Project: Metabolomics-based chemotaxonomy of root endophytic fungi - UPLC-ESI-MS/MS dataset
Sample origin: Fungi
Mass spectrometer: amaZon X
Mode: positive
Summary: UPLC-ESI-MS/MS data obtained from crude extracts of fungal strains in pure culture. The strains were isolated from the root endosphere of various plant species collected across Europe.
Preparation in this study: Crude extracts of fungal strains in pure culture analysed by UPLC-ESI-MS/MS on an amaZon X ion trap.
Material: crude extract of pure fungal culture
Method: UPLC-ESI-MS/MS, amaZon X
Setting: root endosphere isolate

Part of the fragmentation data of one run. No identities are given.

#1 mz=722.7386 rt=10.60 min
pic 480.201 / 50
pic 481.155 / 20
pic 482.299 / 4
pic 498.210 / 100
pic 499.208 / 26
pic 610.345 / 22
pic 703.391 / 3

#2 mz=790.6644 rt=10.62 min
pic 308.910 / 4
pic 317.959 / 5
pic 327.000 / 6
pic 366.991 / 5
pic 386.959 / 5
pic 445.127 / 15
pic 458.999 / 11
pic 480.053 / 5
pic 498.004 / 6
pic 503.108 / 6
pic 516.130 / 4
pic 518.303 / 6
pic 536.157 / 4
pic 547.209 / 10
pic 591.217 / 100
pic 592.290 / 19
pic 595.027 / 4
pic 607.366 / 4
pic 707.866 / 7
pic 710.372 / 4
pic 724.272 / 5
pic 732.153 / 6
pic 735.398 / 6
pic 743.975 / 4
pic 744.475 / 6
pic 750.775 / 5
pic 754.511 / 4
pic 755.616 / 4
pic 771.280 / 9
pic 771.501 / 6
pic 771.929 / 5
pic 772.350 / 19
pic 772.736 / 5
pic 773.484 / 30
pic 774.393 / 12
pic 774.687 / 6

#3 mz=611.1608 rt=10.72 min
pic 480.199 / 17
pic 481.187 / 8
pic 482.214 / 9
pic 498.215 / 100
pic 499.210 / 28
pic 500.223 / 9

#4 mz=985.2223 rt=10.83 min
pic 480.205 / 79
pic 481.234 / 22
pic 498.249 / 39
pic 499.166 / 7
pic 509.147 / 3
pic 940.809 / 4
pic 941.914 / 3
pic 966.692 / 100
pic 967.660 / 56
pic 968.678 / 24
pic 969.639 / 5

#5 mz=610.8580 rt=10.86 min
pic 410.897 / 4
pic 429.061 / 3
pic 441.146 / 3
pic 459.085 / 4
pic 480.264 / 36
pic 481.241 / 12
pic 482.246 / 32
pic 482.385 / 5
pic 484.090 / 4
pic 497.819 / 4
pic 498.232 / 100
pic 498.809 / 5
pic 499.122 / 26
pic 499.346 / 14
pic 500.225 / 63
pic 592.366 / 5
pic 593.210 / 5

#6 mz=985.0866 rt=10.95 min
pic 467.077 / 10
pic 480.160 / 46
pic 481.239 / 20
pic 483.047 / 5
pic 490.104 / 5
pic 494.102 / 5
pic 498.236 / 18
pic 523.178 / 4
pic 531.127 / 17
pic 532.173 / 6
pic 583.241 / 5
pic 622.366 / 7
pic 623.255 / 4
pic 629.210 / 5
pic 639.091 / 4
pic 646.178 / 5
pic 671.428 / 4
pic 683.409 / 5
pic 813.335 / 8
pic 844.615 / 5
pic 871.585 / 5
pic 883.210 / 4
pic 895.616 / 6
pic 901.332 / 15
pic 903.382 / 8
pic 931.053 / 6
pic 940.702 / 15
pic 941.610 / 5
pic 949.364 / 7
pic 965.460 / 4
pic 966.111 / 4
pic 966.648 / 100
pic 967.375 / 16
pic 967.720 / 36
pic 968.313 / 6
pic 968.631 / 25

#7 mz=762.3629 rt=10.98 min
pic 265.862 / 5
pic 332.012 / 11
pic 333.065 / 7
pic 333.994 / 64
pic 334.668 / 4
pic 334.972 / 39
pic 336.040 / 5
pic 375.962 / 4
pic 377.968 / 26
pic 378.983 / 8
pic 405.953 / 5
pic 407.042 / 6
pic 407.942 / 100
pic 408.696 / 3
pic 408.988 / 9
pic 725.517 / 3
pic 742.397 / 7
pic 742.663 / 4
pic 743.113 / 5
pic 743.488 / 17
pic 744.324 / 56
pic 745.417 / 14

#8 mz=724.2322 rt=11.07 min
pic 480.223 / 9
pic 482.187 / 35
pic 482.325 / 5
pic 483.187 / 19
pic 498.224 / 20
pic 499.194 / 3
pic 500.241 / 100
pic 501.260 / 31
pic 610.367 / 9
pic 611.368 / 3
pic 612.367 / 13
pic 613.453 / 6
pic 641.387 / 5
pic 670.310 / 4
pic 671.354 / 4
pic 704.544 / 3
pic 705.334 / 5
pic 706.546 / 5
pic 707.550 / 5

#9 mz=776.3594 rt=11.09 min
pic 300.105 / 7
pic 317.974 / 16
pic 323.691 / 12
pic 342.742 / 8
pic 365.991 / 5
pic 385.430 / 10
pic 440.241 / 5
pic 461.960 / 4
pic 463.107 / 5
pic 472.131 / 6
pic 480.111 / 6
pic 496.990 / 5
pic 519.178 / 5
pic 554.241 / 9
pic 607.335 / 4
pic 649.427 / 7
pic 669.022 / 6
pic 684.615 / 7
pic 687.459 / 9
pic 694.177 / 5
pic 695.348 / 32
pic 702.428 / 6
pic 719.240 / 8
pic 729.272 / 5
pic 731.589 / 9
pic 738.522 / 4
pic 740.493 / 6
pic 741.553 / 5
pic 756.465 / 36
pic 756.905 / 5
pic 757.347 / 21
pic 757.601 / 8
pic 758.524 / 100
pic 759.566 / 41
pic 760.557 / 8
pic 774.504 / 10

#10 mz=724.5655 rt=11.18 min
pic 236.045 / 5
pic 426.401 / 4
pic 439.186 / 3
pic 482.188 / 37
pic 483.156 / 10
pic 483.464 / 3
pic 500.250 / 100
pic 501.242 / 33
pic 553.203 / 5
pic 612.323 / 20
pic 612.535 / 9
pic 613.401 / 4
pic 693.492 / 4
pic 705.432 / 8
pic 706.440 / 5
pic 708.550 / 6

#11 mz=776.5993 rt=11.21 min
pic 328.158 / 18
pic 329.174 / 3
pic 502.248 / 5
pic 758.643 / 100
pic 758.893 / 11
pic 759.540 / 54
pic 760.544 / 5

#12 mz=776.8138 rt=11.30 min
pic 328.158 / 10
pic 329.132 / 5
pic 465.110 / 22
pic 466.122 / 5
pic 757.552 / 7
pic 758.589 / 100
pic 759.532 / 38
pic 760.565 / 12

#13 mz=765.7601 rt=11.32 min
pic 304.803 / 13
pic 376.178 / 18
pic 433.022 / 14
pic 438.178 / 16
pic 459.053 / 12
pic 467.147 / 19
pic 468.210 / 14
pic 469.041 / 16
pic 481.078 / 20
pic 493.084 / 23
pic 494.022 / 12
pic 515.217 / 19
pic 553.991 / 22
pic 566.116 / 12
pic 569.083 / 72
pic 570.085 / 16
pic 571.076 / 11
pic 581.053 / 16
pic 605.336 / 18
pic 622.366 / 13
pic 641.309 / 12
pic 647.179 / 15
pic 649.522 / 37
pic 655.302 / 19
pic 682.179 / 23
pic 683.121 / 19
pic 693.397 / 18
pic 708.471 / 16
pic 729.438 / 20
pic 730.243 / 20
pic 734.466 / 21
pic 746.463 / 100
pic 747.232 / 50
pic 747.423 / 43
pic 748.366 / 17
pic 749.486 / 41

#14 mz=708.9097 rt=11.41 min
pic 210.979 / 4
pic 234.959 / 5
pic 252.102 / 4
pic 267.075 / 16
pic 285.017 / 5
pic 305.066 / 5
pic 310.031 / 5
pic 312.045 / 6
pic 396.234 / 4
pic 411.147 / 5
pic 450.128 / 8
pic 501.423 / 4
pic 534.344 / 10
pic 535.382 / 5
pic 543.310 / 13
pic 550.380 / 12
pic 552.353 / 100
pic 553.340 / 44
pic 554.403 / 14
pic 555.242 / 5
pic 559.302 / 5
pic 567.403 / 23
pic 568.425 / 72
pic 569.334 / 24
pic 569.524 / 7
pic 570.392 / 8
pic 587.348 / 6
pic 588.523 / 4
pic 596.259 / 5
pic 597.315 / 5
pic 661.586 / 4
pic 689.385 / 6
pic 690.571 / 45
pic 691.556 / 26
pic 691.998 / 4
pic 692.399 / 6

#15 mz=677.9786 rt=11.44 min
pic 205.928 / 31
pic 230.147 / 21
pic 245.210 / 37
pic 262.959 / 20
pic 311.053 / 46
pic 329.044 / 72
pic 378.024 / 34
pic 393.116 / 24
pic 394.272 / 32
pic 397.928 / 21
pic 404.147 / 26
pic 420.085 / 25
pic 423.052 / 21
pic 457.993 / 32
pic 459.965 / 26
pic 461.815 / 67
pic 462.914 / 100
pic 480.148 / 31
pic 481.072 / 91
pic 515.179 / 21
pic 533.210 / 93
pic 534.178 / 22
pic 549.173 / 31
pic 553.240 / 64
pic 565.509 / 23
pic 577.147 / 55
pic 579.405 / 56
pic 587.241 / 72
pic 591.897 / 40
pic 597.190 / 80
pic 597.563 / 24
pic 604.584 / 20
pic 617.463 / 22
pic 642.694 / 30
pic 658.244 / 71
pic 661.209 / 20

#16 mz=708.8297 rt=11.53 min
pic 225.147 / 15
pic 261.053 / 18
pic 268.115 / 21
pic 295.053 / 15
pic 308.991 / 16
pic 370.772 / 12
pic 382.116 / 13
pic 406.334 / 18
pic 409.051 / 18
pic 411.115 / 20
pic 416.960 / 17
pic 427.053 / 21
pic 430.116 / 22
pic 443.372 / 19
pic 450.026 / 18
pic 481.960 / 20
pic 530.272 / 18
pic 543.553 / 16
pic 547.242 / 28
pic 547.992 / 13
pic 550.178 / 14
pic 552.342 / 78
pic 553.339 / 20
pic 568.443 / 48
pic 569.382 / 17
pic 579.298 / 19
pic 595.354 / 12
pic 603.366 / 15
pic 625.293 / 38
pic 654.241 / 12
pic 660.678 / 23
pic 663.381 / 38
pic 689.212 / 33
pic 690.393 / 100
pic 691.384 / 12
pic 692.522 / 21

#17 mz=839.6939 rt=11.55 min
pic 244.144 / 7
pic 382.000 / 7
pic 431.069 / 100
pic 432.026 / 15
pic 453.998 / 9
pic 471.678 / 5
pic 481.091 / 8
pic 481.927 / 5
pic 497.309 / 5
pic 497.669 / 13
pic 498.573 / 10
pic 513.116 / 9
pic 533.209 / 6
pic 544.303 / 5
pic 551.365 / 7
pic 553.272 / 9
pic 573.092 / 9
pic 579.072 / 5
pic 597.553 / 5
pic 674.742 / 16
pic 709.054 / 7
pic 726.429 / 7
pic 756.230 / 6
pic 757.233 / 9
pic 777.523 / 7
pic 793.570 / 15
pic 799.278 / 12
pic 803.538 / 9
pic 804.609 / 6
pic 820.569 / 9
pic 821.409 / 16
pic 822.297 / 14
pic 822.515 / 7
pic 823.434 / 8
pic 823.868 / 7
pic 837.613 / 20

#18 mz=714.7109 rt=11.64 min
pic 558.398 / 5
pic 622.349 / 6
pic 623.356 / 4
pic 640.340 / 51
pic 641.371 / 28
pic 666.319 / 4
pic 694.550 / 7
pic 695.485 / 11
pic 696.384 / 100
pic 696.833 / 9
pic 697.302 / 30
pic 697.474 / 7

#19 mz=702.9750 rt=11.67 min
pic 246.982 / 4
pic 290.991 / 4
pic 313.110 / 100
pic 314.143 / 14
pic 342.075 / 5
pic 347.959 / 4
pic 367.166 / 4
pic 370.981 / 8
pic 372.040 / 6
pic 373.066 / 6
pic 374.126 / 5
pic 386.203 / 7
pic 434.291 / 4
pic 435.153 / 4
pic 447.024 / 4
pic 484.259 / 6
pic 514.368 / 4
pic 544.383 / 10
pic 545.268 / 7
pic 548.379 / 4
pic 563.445 / 6
pic 575.928 / 4
pic 576.341 / 5
pic 644.382 / 4
pic 654.576 / 53
pic 655.493 / 24
pic 655.647 / 6
pic 656.630 / 6
pic 665.647 / 8
pic 683.218 / 9
pic 683.387 / 6
pic 683.603 / 9
pic 684.542 / 91
pic 685.567 / 69
pic 686.502 / 11
pic 687.402 / 8

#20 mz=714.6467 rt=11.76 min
pic 366.053 / 5
pic 433.066 / 25
pic 434.058 / 9
pic 434.320 / 4
pic 436.047 / 4
pic 438.103 / 8
pic 438.993 / 30
pic 439.151 / 7
pic 440.019 / 13
pic 467.136 / 8
pic 481.093 / 14
pic 481.882 / 8
pic 482.122 / 12
pic 482.529 / 5
pic 483.110 / 16
pic 519.213 / 6
pic 558.363 / 35
pic 559.333 / 15
pic 560.343 / 5
pic 573.316 / 9
pic 574.338 / 21
pic 575.407 / 11
pic 596.216 / 5
pic 624.456 / 5
pic 633.085 / 5
pic 640.317 / 58
pic 641.400 / 28
pic 654.309 / 4
pic 666.365 / 4
pic 695.288 / 11
pic 695.765 / 24
pic 696.314 / 100
pic 696.585 / 7
pic 697.380 / 37
pic 698.344 / 12
pic 699.486 / 5

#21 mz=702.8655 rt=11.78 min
pic 226.961 / 26
pic 239.118 / 23
pic 245.022 / 31
pic 312.147 / 23
pic 323.741 / 25
pic 372.980 / 25
pic 398.928 / 21
pic 403.021 / 26
pic 426.194 / 21
pic 433.022 / 22
pic 434.329 / 20
pic 436.100 / 31
pic 445.204 / 26
pic 447.213 / 92
pic 517.303 / 31
pic 521.116 / 21
pic 544.462 / 28
pic 546.288 / 37
pic 548.116 / 25
pic 563.413 / 66
pic 573.332 / 29
pic 619.347 / 31
pic 626.406 / 27
pic 654.372 / 42
pic 654.601 / 86
pic 655.459 / 79
pic 660.032 / 20
pic 665.474 / 28
pic 665.864 / 23
pic 683.582 / 100
pic 684.331 / 36
pic 684.577 / 71
pic 684.788 / 35
pic 685.510 / 56
pic 686.493 / 44
pic 686.689 / 22

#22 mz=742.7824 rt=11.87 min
pic 224.959 / 13
pic 264.022 / 31
pic 315.022 / 13
pic 354.227 / 12
pic 388.969 / 14
pic 401.147 / 23
pic 410.904 / 24
pic 423.173 / 17
pic 426.960 / 14
pic 463.081 / 33
pic 472.457 / 35
pic 487.239 / 30
pic 515.216 / 16
pic 534.084 / 15
pic 552.178 / 14
pic 592.502 / 20
pic 603.485 / 21
pic 611.119 / 18
pic 615.433 / 15
pic 630.227 / 20
pic 631.390 / 14
pic 651.428 / 14
pic 659.741 / 13
pic 668.211 / 18
pic 678.367 / 13
pic 697.355 / 14
pic 700.454 / 14
pic 706.427 / 16
pic 706.652 / 37
pic 708.544 / 16
pic 723.344 / 75
pic 724.197 / 15
pic 724.518 / 100
pic 725.563 / 63
pic 726.356 / 82
pic 726.707 / 18

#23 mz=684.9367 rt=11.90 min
pic 282.133 / 5
pic 426.266 / 3
pic 648.607 / 11
pic 649.656 / 4
pic 666.572 / 100
pic 667.125 / 4
pic 667.621 / 58
pic 668.677 / 16

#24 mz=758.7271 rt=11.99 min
pic 229.008 / 50
pic 281.240 / 28
pic 328.053 / 28
pic 366.253 / 28
pic 375.708 / 28
pic 431.866 / 29
pic 437.897 / 27
pic 463.074 / 28
pic 477.086 / 31
pic 478.976 / 29
pic 479.169 / 79
pic 481.101 / 36
pic 485.147 / 64
pic 488.897 / 46
pic 501.150 / 41
pic 502.167 / 100
pic 503.225 / 28
pic 520.710 / 61
pic 574.367 / 28
pic 581.678 / 27
pic 587.459 / 26
pic 613.460 / 38
pic 630.339 / 26
pic 630.521 / 36
pic 632.245 / 27
pic 644.490 / 34
pic 676.272 / 35
pic 684.398 / 57
pic 724.493 / 32
pic 727.459 / 60
pic 739.363 / 69
pic 739.635 / 71
pic 740.442 / 90
pic 740.629 / 25
pic 741.333 / 71
pic 741.645 / 28

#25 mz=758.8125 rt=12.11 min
pic 220.905 / 27
pic 283.063 / 100
pic 309.835 / 20
pic 361.116 / 32
pic 392.241 / 26
pic 410.096 / 18
pic 437.085 / 24
pic 447.008 / 25
pic 479.171 / 19
pic 489.116 / 19
pic 502.262 / 32
pic 503.179 / 34
pic 503.436 / 24
pic 531.143 / 25
pic 539.398 / 18
pic 567.710 / 44
pic 601.252 / 27
pic 603.459 / 23
pic 613.209 / 64
pic 638.210 / 21
pic 646.304 / 37
pic 648.528 / 34
pic 672.264 / 41
pic 677.352 / 41
pic 686.647 / 18
pic 721.429 / 30
pic 722.550 / 21
pic 724.577 / 19
pic 727.504 / 39
pic 739.301 / 88
pic 739.573 / 55
pic 740.646 / 22
pic 741.420 / 89
pic 742.259 / 29
pic 742.672 / 49
pic 743.366 / 34

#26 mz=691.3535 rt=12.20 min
pic 234.210 / 24
pic 263.178 / 26
pic 284.965 / 35
pic 325.135 / 64
pic 338.114 / 29
pic 350.022 / 57
pic 365.055 / 51
pic 405.065 / 37
pic 411.022 / 34
pic 447.047 / 97
pic 448.054 / 36
pic 455.147 / 35
pic 466.021 / 26
pic 471.688 / 58
pic 521.209 / 51
pic 532.116 / 60
pic 533.085 / 29
pic 542.272 / 29
pic 546.303 / 34
pic 549.338 / 85
pic 551.373 / 92
pic 564.361 / 42
pic 568.147 / 32
pic 575.428 / 28
pic 577.491 / 31
pic 589.209 / 26
pic 608.258 / 29
pic 610.333 / 41
pic 615.334 / 56
pic 629.427 / 75
pic 644.240 / 27
pic 661.391 / 29
pic 673.148 / 31
pic 673.338 / 100
pic 674.385 / 71
pic 689.334 / 31

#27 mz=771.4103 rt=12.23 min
pic 236.085 / 22
pic 277.085 / 27
pic 324.916 / 51
pic 325.964 / 24
pic 327.090 / 36
pic 376.022 / 21
pic 422.088 / 27
pic 455.011 / 39
pic 481.147 / 21
pic 485.190 / 26
pic 487.185 / 30
pic 489.186 / 83
pic 493.161 / 23
pic 513.195 / 36
pic 514.323 / 48
pic 515.160 / 63
pic 576.781 / 25
pic 597.371 / 28
pic 598.340 / 30
pic 599.242 / 19
pic 608.377 / 23
pic 611.586 / 21
pic 669.527 / 21
pic 675.362 / 31
pic 690.179 / 37
pic 691.440 / 26
pic 692.294 / 21
pic 699.303 / 21
pic 701.365 / 27
pic 710.678 / 27
pic 724.163 / 29
pic 730.210 / 20
pic 752.523 / 94
pic 753.163 / 22
pic 753.428 / 30
pic 754.562 / 100

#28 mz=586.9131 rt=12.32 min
pic 226.177 / 3
pic 254.173 / 6
pic 268.162 / 27
pic 269.067 / 5
pic 270.161 / 69
pic 271.114 / 9
pic 286.062 / 5
pic 328.137 / 64
pic 329.076 / 9
pic 490.419 / 3
pic 508.369 / 47
pic 509.483 / 13
pic 526.390 / 95
pic 527.368 / 28
pic 528.561 / 3
pic 550.432 / 8
pic 568.426 / 100
pic 568.593 / 13
pic 569.443 / 31
pic 570.382 / 4

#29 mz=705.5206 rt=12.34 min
pic 257.147 / 26
pic 270.180 / 28
pic 294.178 / 24
pic 421.093 / 32
pic 447.075 / 74
pic 463.091 / 27
pic 476.198 / 32
pic 481.110 / 33
pic 521.138 / 39
pic 523.277 / 26
pic 545.304 / 39
pic 546.296 / 34
pic 551.343 / 27
pic 557.178 / 29
pic 563.271 / 23
pic 573.466 / 63
pic 574.377 / 36
pic 575.327 / 48
pic 580.998 / 31
pic 587.268 / 45
pic 588.210 / 26
pic 606.584 / 23
pic 633.345 / 55
pic 655.493 / 33
pic 657.337 / 31
pic 658.117 / 23
pic 658.416 / 36
pic 666.305 / 25
pic 668.344 / 27
pic 669.383 / 45
pic 685.639 / 49
pic 686.367 / 100
pic 686.555 / 54
pic 688.454 / 79
pic 689.406 / 32
pic 703.362 / 42

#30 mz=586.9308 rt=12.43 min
pic 224.147 / 6
pic 226.228 / 11
pic 268.117 / 11
pic 269.176 / 12
pic 270.145 / 50
pic 283.053 / 7
pic 300.147 / 5
pic 311.118 / 8
pic 311.386 / 6
pic 328.104 / 84
pic 329.079 / 7
pic 414.148 / 7
pic 460.147 / 7
pic 461.366 / 6
pic 473.241 / 8
pic 478.491 / 11
pic 490.524 / 6
pic 503.150 / 19
pic 504.154 / 16
pic 505.062 / 6
pic 508.432 / 39
pic 509.425 / 20
pic 525.960 / 7
pic 526.329 / 82
pic 526.589 / 16
pic 527.241 / 15
pic 527.463 / 29
pic 541.575 / 7
pic 542.147 / 7
pic 550.399 / 24
pic 568.057 / 11
pic 568.361 / 100
pic 568.593 / 29
pic 569.213 / 30
pic 569.408 / 19
pic 570.326 / 13

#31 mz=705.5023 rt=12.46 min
pic 295.942 / 25
pic 296.991 / 23
pic 351.080 / 22
pic 369.120 / 21
pic 406.944 / 20
pic 433.981 / 23
pic 447.046 / 40
pic 448.155 / 35
pic 449.054 / 28
pic 476.286 / 32
pic 483.104 / 33
pic 507.241 / 20
pic 535.492 / 21
pic 545.345 / 69
pic 559.197 / 26
pic 562.142 / 22
pic 563.315 / 20
pic 564.422 / 20
pic 573.339 / 52
pic 574.320 / 30
pic 593.335 / 21
pic 594.203 / 57
pic 595.247 / 26
pic 619.347 / 51
pic 633.500 / 25
pic 645.412 / 25
pic 661.266 / 39
pic 667.372 / 24
pic 669.451 / 49
pic 670.203 / 29
pic 685.514 / 34
pic 686.490 / 100
pic 687.102 / 31
pic 687.383 / 55
pic 688.292 / 41
pic 703.393 / 21

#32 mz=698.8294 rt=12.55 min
pic 270.205 / 4
pic 508.366 / 3
pic 526.460 / 25
pic 527.468 / 7
pic 586.488 / 100
pic 587.446 / 33
pic 588.423 / 5
pic 662.520 / 3
pic 663.510 / 5
pic 680.612 / 10
pic 682.615 / 6

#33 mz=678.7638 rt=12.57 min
pic 264.053 / 23
pic 296.975 / 17
pic 365.034 / 17
pic 378.938 / 30
pic 384.990 / 14
pic 392.147 / 14
pic 395.085 / 13
pic 400.054 / 27
pic 401.085 / 30
pic 447.092 / 14
pic 463.150 / 15
pic 463.930 / 18
pic 499.313 / 16
pic 502.491 / 32
pic 504.306 / 24
pic 536.991 / 15
pic 538.290 / 100
pic 539.244 / 20
pic 551.101 / 14
pic 552.370 / 39
pic 553.314 / 65
pic 554.389 / 46
pic 561.240 / 16
pic 563.462 / 14
pic 566.315 / 18
pic 587.304 / 20
pic 619.170 / 22
pic 619.617 / 24
pic 641.147 / 21
pic 642.284 / 27
pic 643.428 / 25
pic 659.351 / 28
pic 660.314 / 57
pic 660.593 / 20
pic 661.285 / 39
pic 662.790 / 16

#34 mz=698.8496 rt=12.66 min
pic 226.990 / 11
pic 321.053 / 9
pic 338.897 / 9
pic 394.022 / 12
pic 398.241 / 8
pic 401.007 / 8
pic 403.023 / 13
pic 412.116 / 16
pic 423.209 / 8
pic 425.061 / 8
pic 447.959 / 11
pic 464.864 / 12
pic 525.414 / 11
pic 526.311 / 17
pic 529.118 / 7
pic 544.306 / 8
pic 550.210 / 7
pic 556.365 / 8
pic 579.320 / 7
pic 586.457 / 100
pic 587.361 / 23
pic 588.350 / 9
pic 598.241 / 10
pic 614.741 / 7
pic 615.460 / 9
pic 639.458 / 9
pic 646.334 / 13
pic 648.428 / 11
pic 651.386 / 8
pic 652.272 / 8
pic 662.549 / 22
pic 679.399 / 9
pic 680.603 / 55
pic 681.487 / 11
pic 681.972 / 13
pic 682.498 / 77

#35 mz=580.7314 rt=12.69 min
pic 224.053 / 4
pic 227.022 / 5
pic 230.835 / 4
pic 278.115 / 4
pic 282.135 / 10
pic 285.053 / 7
pic 298.272 / 10
pic 300.232 / 17
pic 381.054 / 8
pic 469.303 / 5
pic 470.115 / 4
pic 493.273 / 5
pic 504.553 / 4
pic 514.303 / 7
pic 520.313 / 6
pic 521.679 / 3
pic 538.240 / 3
pic 545.428 / 3
pic 546.428 / 3
pic 561.371 / 15
pic 561.631 / 5
pic 562.406 / 100
pic 563.275 / 10
pic 563.579 / 31
pic 564.339 / 16

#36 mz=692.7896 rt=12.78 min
pic 251.015 / 4
pic 254.962 / 5
pic 265.105 / 4
pic 267.057 / 7
pic 268.056 / 8
pic 292.013 / 4
pic 294.138 / 5
pic 309.032 / 7
pic 310.068 / 27
pic 311.060 / 11
pic 392.110 / 6
pic 405.141 / 4
pic 434.172 / 13
pic 483.228 / 4
pic 484.160 / 4
pic 513.324 / 32
pic 514.302 / 7
pic 534.392 / 4
pic 536.549 / 4
pic 541.340 / 5
pic 549.482 / 6
pic 552.339 / 99
pic 553.329 / 59
pic 554.377 / 13
pic 567.379 / 100
pic 568.377 / 37
pic 579.492 / 4
pic 580.386 / 8
pic 581.429 / 7
pic 611.377 / 4
pic 626.543 / 7
pic 644.565 / 7
pic 656.509 / 5
pic 674.563 / 58
pic 675.512 / 17
pic 676.485 / 5

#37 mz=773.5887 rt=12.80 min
pic 263.053 / 5
pic 414.936 / 7
pic 415.135 / 9
pic 433.063 / 28
pic 446.116 / 5
pic 447.116 / 5
pic 471.086 / 5
pic 489.163 / 16
pic 515.220 / 21
pic 516.247 / 7
pic 517.315 / 8
pic 567.897 / 6
pic 577.405 / 6
pic 592.275 / 4
pic 599.418 / 12
pic 600.394 / 7
pic 679.373 / 5
pic 680.319 / 9
pic 680.690 / 6
pic 680.913 / 9
pic 681.368 / 100
pic 682.468 / 24
pic 683.355 / 22
pic 683.591 / 6
pic 699.459 / 37
pic 700.388 / 13
pic 738.569 / 6
pic 752.906 / 4
pic 753.309 / 7
pic 753.498 / 9
pic 753.716 / 5
pic 754.441 / 27
pic 755.306 / 31
pic 755.595 / 24
pic 756.445 / 22
pic 757.413 / 11

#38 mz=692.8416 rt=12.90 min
pic 250.022 / 19
pic 251.147 / 18
pic 265.207 / 18
pic 267.990 / 23
pic 269.131 / 37
pic 296.991 / 19
pic 300.149 / 23
pic 309.121 / 35
pic 310.108 / 22
pic 374.928 / 19
pic 390.930 / 20
pic 392.097 / 26
pic 412.116 / 23
pic 412.369 / 44
pic 446.899 / 19
pic 495.365 / 23
pic 504.178 / 23
pic 513.199 / 66
pic 531.238 / 70
pic 544.527 / 18
pic 550.498 / 31
pic 551.307 / 21
pic 552.171 / 31
pic 552.395 / 19
pic 553.484 / 74
pic 554.369 / 38
pic 567.306 / 63
pic 576.334 / 28
pic 577.309 / 33
pic 579.399 / 23
pic 581.370 / 24
pic 589.397 / 18
pic 656.723 / 30
pic 673.457 / 43
pic 674.573 / 100
pic 675.399 / 41

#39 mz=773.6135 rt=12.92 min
pic 223.022 / 16
pic 289.897 / 12
pic 356.852 / 13
pic 378.897 / 14
pic 433.100 / 27
pic 458.982 / 12
pic 479.034 / 14
pic 487.235 / 12
pic 489.134 / 33
pic 495.050 / 13
pic 509.209 / 14
pic 515.252 / 74
pic 516.199 / 29
pic 517.123 / 14
pic 521.181 / 21
pic 571.209 / 14
pic 599.368 / 29
pic 599.664 / 18
pic 601.604 / 15
pic 681.443 / 100
pic 682.094 / 21
pic 682.418 / 18
pic 683.212 / 15
pic 683.407 / 21
pic 685.469 / 19
pic 689.298 / 15
pic 691.366 / 12
pic 693.085 / 14
pic 699.460 / 38
pic 700.505 / 21
pic 706.631 / 21
pic 710.311 / 22
pic 754.458 / 47
pic 755.247 / 13
pic 755.491 / 51
pic 756.480 / 31

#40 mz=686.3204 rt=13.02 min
pic 282.127 / 7
pic 283.116 / 4
pic 457.287 / 4
pic 632.353 / 4
pic 638.536 / 14
pic 639.519 / 5
pic 640.473 / 4
pic 648.588 / 16
pic 650.681 / 12
pic 666.611 / 100
pic 666.956 / 6
pic 667.631 / 52
pic 668.585 / 98
pic 669.562 / 43
